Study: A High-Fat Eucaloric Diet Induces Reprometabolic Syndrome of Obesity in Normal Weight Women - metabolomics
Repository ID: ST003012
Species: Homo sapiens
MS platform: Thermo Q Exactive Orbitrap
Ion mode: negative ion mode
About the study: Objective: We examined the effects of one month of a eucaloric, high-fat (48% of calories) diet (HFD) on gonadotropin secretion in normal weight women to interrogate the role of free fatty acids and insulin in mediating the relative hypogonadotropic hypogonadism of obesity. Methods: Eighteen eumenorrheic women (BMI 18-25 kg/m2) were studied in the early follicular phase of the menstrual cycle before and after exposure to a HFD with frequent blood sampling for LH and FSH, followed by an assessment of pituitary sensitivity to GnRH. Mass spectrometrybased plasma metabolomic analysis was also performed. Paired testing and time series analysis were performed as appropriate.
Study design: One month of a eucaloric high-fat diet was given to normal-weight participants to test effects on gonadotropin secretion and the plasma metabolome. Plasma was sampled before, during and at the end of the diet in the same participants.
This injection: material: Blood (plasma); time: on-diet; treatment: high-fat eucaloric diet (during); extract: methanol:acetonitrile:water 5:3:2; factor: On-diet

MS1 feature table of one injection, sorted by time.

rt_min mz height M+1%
0.63 114.018 2.3e5 -
0.63 411.004 1.5e5 -
0.63 292.059 1.5e5 -
0.63 188.002 1.4e5 -
0.63 205.017 1.0e5 -
0.63 274.141 9.6e4 -
0.63 79.956 8.7e4 -
0.63 265.021 7.7e4 -
0.63 291.131 7.1e4 -
0.63 493.073 6.4e4 -
0.63 230.992 6.4e4 -
0.63 430.063 5.9e4 -
0.63 418.043 5.7e4 -
0.63 272.087 4.4e4 -
0.63 302.147 4.0e4 -
0.63 512.046 2.8e4 -
0.64 304.071 4.3e5 -
0.64 146.058 3.4e5 -
0.64 130.050 2.8e5 -
0.64 120.011 2.5e5 -
0.64 247.023 1.7e5 -
0.64 213.049 1.4e5 -
0.64 347.108 9.1e4 -
0.64 395.097 7.7e4 -
0.64 144.029 5.0e4 -
0.64 148.061 4.8e4 -
0.64 550.047 4.2e4 -
0.64 253.056 4.2e4 -
0.64 364.137 4.1e4 -
0.64 509.093 3.6e4 -
0.64 156.027 3.4e4 -
0.64 272.066 3.3e4 -
0.64 323.110 3.8e5 -
0.64 175.024 3.3e5 -
0.64 204.981 3.2e5 -
0.64 269.088 3.0e5 10
0.64 141.018 1.6e5 -
0.64 300.076 1.4e5 -
0.64 434.107 1.1e5 -
0.64 344.075 1.0e5 -
0.64 353.061 8.4e4 -
0.64 342.140 7.4e4 -
0.64 461.086 6.3e4 -
0.64 186.038 5.0e4 -
0.65 223.046 3.9e5 -
0.65 159.029 3.8e5 -
0.65 125.023 3.7e5 -
0.65 117.018 3.5e5 -
0.65 278.981 3.4e5 -
0.65 213.017 3.2e5 -
0.65 95.012 2.9e5 -
0.65 193.035 2.4e5 -
0.65 304.000 2.0e5 -
0.65 299.098 1.8e5 -
0.65 99.007 1.8e5 -
0.65 282.120 1.4e5 -
0.65 241.999 1.4e5 -
0.65 83.012 1.4e5 -
0.65 310.115 1.3e5 -
0.65 222.062 1.3e5 -
0.65 357.104 1.2e5 -
0.65 271.067 1.1e5 -
0.65 237.061 1.1e5 -
0.65 254.043 1.0e5 -
0.65 307.115 9.8e4 -
0.65 353.561 8.8e4 -
0.65 89.042 8.4e4 -
0.65 218.067 8.0e4 -
0.65 296.099 7.6e4 -
0.65 226.057 7.6e4 -
0.65 424.032 7.0e4 -
0.65 249.020 6.9e4 -
0.65 296.110 6.9e4 -
0.65 97.028 6.4e4 -
0.65 116.045 6.3e4 -
0.65 282.083 5.5e4 -
0.65 488.035 5.2e4 -
0.65 99.044 5.2e4 -
0.65 164.038 5.0e4 -
0.65 200.054 5.0e4 -
0.65 207.051 4.8e4 -
0.65 287.086 4.6e4 -
0.65 107.034 4.4e4 -
0.65 275.018 4.2e4 -
0.65 464.057 4.2e4 -
0.65 255.072 4.1e4 -
0.65 341.109 3.9e4 -
0.65 261.979 3.5e4 -
0.65 321.081 3.4e4 -
0.65 217.019 3.2e4 -
0.66 102.055 4.2e5 -
0.66 151.060 1.8e5 -
0.66 217.047 1.2e5 -
0.66 381.102 8.2e4 -
0.66 132.065 8.1e4 -
0.66 355.136 7.2e4 -
0.66 157.036 6.4e4 -
0.66 182.074 5.2e4 -
0.66 261.059 4.6e4 -
0.66 219.045 4.3e4 -
